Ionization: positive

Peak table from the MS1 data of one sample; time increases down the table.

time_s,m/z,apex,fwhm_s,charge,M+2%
40,117.963,8.7e1,3,-,-
40,297.086,7.6e1,5,-,-
41,257.940,8.4e1,3,-,-
41,216.915,7.5e1,4,-,-
42,386.923,1.7e2,3,-,-
42,242.001,1.5e2,4,-,-
43,243.017,1.6e2,4,-,-
43,426.901,1.4e2,4,-,-
43,582.892,1.3e2,3,-,-
43,442.879,1.1e2,4,-,-
43,512.887,1.1e2,4,-,-
43,170.069,1.1e2,4,-,-
43,496.910,1.1e2,3,-,-
43,583.892,1.1e2,3,-,-
43,498.905,1.1e2,4,-,-
43,110.467,9.6e1,3,-,-
43,410.926,9.5e1,4,-,-
43,110.551,8.0e1,3,-,-
43,585.892,8.0e1,3,-,-
43,526.904,7.8e1,4,-,-
43,499.909,7.8e1,3,-,-
43,542.880,7.4e1,3,-,-
43,600.865,7.2e1,2,-,-
43,153.036,7.1e1,4,-,-
43,698.840,6.9e1,3,-,-
43,756.833,6.9e1,3,-,-
43,470.913,6.7e1,4,-,-
43,152.040,6.6e1,3,-,-
43,758.826,6.5e1,3,-,-
43,608.866,6.1e1,3,-,-
43,245.015,6.0e1,4,-,-
43,113.015,5.0e1,3,-,-
43,298.942,4.4e1,4,-,-
43,297.945,4.3e1,3,-,-
43,110.263,2.1e2,3,-,-
43,114.991,1.9e2,5,-,-
43,270.947,1.5e2,3,-,-
43,655.864,1.4e2,3,-,-
43,584.894,1.3e2,3,-,-
43,540.882,1.1e2,3,-,-
43,612.891,1.1e2,4,1,-
43,672.848,9.6e1,3,-,-
43,558.868,9.3e1,3,-,-
43,296.945,9.0e1,3,-,-
43,267.932,8.8e1,3,-,-
43,428.903,8.3e1,3,-,-
43,412.921,8.3e1,3,-,-
43,627.867,8.2e1,4,-,-
43,610.891,8.2e1,3,-,-
43,427.901,8.1e1,4,-,-
43,524.903,7.8e1,3,-,-
43,513.886,7.5e1,4,-,-
43,515.886,7.2e1,4,-,-
43,784.824,6.9e1,3,-,-
43,497.912,6.8e1,3,-,-
43,530.870,6.3e1,3,-,-
43,538.884,6.1e1,3,-,-
43,450.906,6.0e1,4,-,-
43,605.866,5.5e1,2,-,-
43,271.948,5.3e1,4,-,-
43,900.793,5.2e1,3,-,-
43,801.810,4.5e1,3,-,-
43,914.787,4.5e1,2,-,-
44,110.680,2.2e2,4,-,-
44,110.768,1.8e2,4,-,-
44,201.975,1.6e2,4,-,-
44,202.972,1.6e2,3,-,-
44,556.868,1.5e2,3,-,-
44,385.929,1.5e2,4,-,-
44,656.866,1.4e2,4,1,-
44,265.932,1.2e2,4,-,-
44,269.947,1.2e2,4,-,-
44,514.888,1.1e2,3,-,-
44,402.912,1.0e2,4,-,-
44,628.869,9.8e1,3,-,-
44,222.910,8.0e1,3,-,-
44,468.896,7.9e1,3,-,-
44,100.028,7.5e1,4,-,-
44,528.875,7.2e1,4,-,-
44,516.885,6.5e1,3,-,-
44,444.878,6.0e1,4,-,-
44,681.821,5.7e1,3,-,-
44,216.952,5.4e1,3,-,-
44,218.986,4.5e1,4,-,-
44,826.784,4.3e1,3,-,-
44,263.935,1.6e2,4,-,-
44,149.953,1.3e2,4,-,-
44,644.862,1.1e2,3,-,-
44,670.844,1.0e2,3,-,-
44,328.896,9.1e1,4,-,-
44,416.879,8.6e1,4,-,-
44,151.955,5.6e1,4,-,-
45,132.135,9.1e1,3,-,-
45,458.854,5.2e1,3,-,-
45,146.167,1.1e2,3,-,-
47,274.876,1.4e2,3,-,-
47,124.924,2.0e2,3,-,-
47,448.756,1.3e2,2,-,-
47,291.854,9.2e1,2,-,-
48,410.988,1.2e2,2,-,-
48,189.162,9.6e1,4,-,-
48,336.951,7.9e1,7,-,-
50,187.033,1.5e2,4,-,-
50,323.944,1.3e2,3,-,-
50,309.059,5.7e1,3,-,-
51,680.934,1.3e2,4,-,-
51,322.973,1.0e2,5,-,-
51,279.049,6.7e1,3,-,-
51,313.798,6.0e1,2,-,-
51,562.786,4.8e1,3,-,-
51,102.055,2.2e2,7,-,-
51,120.068,2.0e2,11,-,-
51,176.112,1.5e2,3,-,-
51,156.080,1.1e2,5,-,-
51,159.080,9.6e1,5,-,-
51,399.142,8.5e1,3,-,-
51,254.975,8.4e1,3,-,-
51,203.053,7.9e1,3,-,-
51,139.918,7.8e1,3,-,-
51,388.903,7.6e1,4,-,-
51,348.776,6.9e1,3,-,-
51,414.755,5.4e1,3,-,-
52,130.326,1.8e2,3,-,-
52,642.976,1.6e2,4,-,-
52,382.084,1.5e2,4,-,-
52,258.111,1.0e2,6,-,-
52,249.042,6.7e1,8,-,-
52,170.095,6.1e1,4,-,-
52,130.874,5.1e1,3,-,-
52,342.110,5.0e1,3,-,-
52,682.946,4.2e1,4,-,-
52,130.387,1.8e2,4,-,-
52,174.896,1.2e2,6,-,-
52,104.069,5.4e1,9,-,-
52,298.997,5.3e1,4,-,-
52,132.060,4.4e1,3,-,-
53,101.072,1.0e2,6,-,-
53,116.036,9.6e1,7,-,-
53,373.022,7.8e1,3,-,-
53,513.124,7.2e1,4,-,-
53,472.885,4.6e1,4,-,-
53,139.060,1.6e2,5,-,-
53,293.145,7.8e1,3,-,-
54,106.052,5.6e1,6,-,-
54,297.083,4.2e1,4,-,-
54,264.023,9.4e1,4,-,-
55,608.072,1.8e2,3,-,-
55,462.006,1.7e2,9,-,-
55,1120.177,1.2e2,4,1,52
55,365.103,1.0e2,4,-,-
55,404.177,5.6e1,5,-,-
55,953.015,1.4e2,7,1,-
55,458.188,1.4e2,6,-,-
55,234.004,1.3e2,6,-,-
55,967.257,1.2e2,8,1,-
55,462.185,1.1e2,8,-,-
55,719.104,1.1e2,4,-,-
55,410.071,1.1e2,5,-,-
55,1029.145,1.1e2,4,-,-
55,921.030,9.5e1,7,-,-
55,938.052,9.0e1,5,-,-
55,769.100,7.3e1,3,-,-
55,1077.119,7.2e1,7,-,-
55,592.085,6.4e1,6,-,-
55,1062.102,5.8e1,7,-,-
55,276.121,5.7e1,8,-,-
55,1521.175,5.1e1,3,-,-
55,400.053,4.9e1,2,-,-
56,117.072,2.1e2,8,-,-
56,506.167,1.8e2,6,-,-
56,1043.186,1.8e2,6,-,-
56,491.159,1.7e2,6,-,-
56,1045.159,1.7e2,6,-,-
56,972.992,1.5e2,9,1,-
56,116.390,1.3e2,7,-,-
56,332.136,1.2e2,6,-,-
56,598.152,1.1e2,8,-,-
56,499.113,1.1e2,7,-,-
56,1046.140,1.0e2,5,1,75
56,819.109,9.2e1,3,-,-
56,1031.142,8.8e1,5,-,-
56,116.334,8.5e1,7,-,-
56,939.031,8.2e1,6,-,-
56,380.088,8.0e1,6,-,-
56,191.104,8.0e1,9,-,-
56,668.190,7.6e1,3,-,-
56,1088.178,6.9e1,3,1,-
56,194.086,6.1e1,6,-,-
56,1081.107,6.0e1,5,-,-
56,616.122,5.8e1,6,-,-
56,451.050,5.5e1,3,-,-
56,116.762,4.8e1,3,-,-
56,372.117,1.3e2,5,-,-
56,189.041,1.1e2,31,-,-
56,482.113,8.0e1,7,-,-
56,1067.102,7.6e1,6,-,-
56,914.289,7.0e1,5,-,-
56,233.060,4.8e1,3,-,-
56,1076.108,4.7e1,6,-,-
56,1140.161,4.7e1,6,-,-
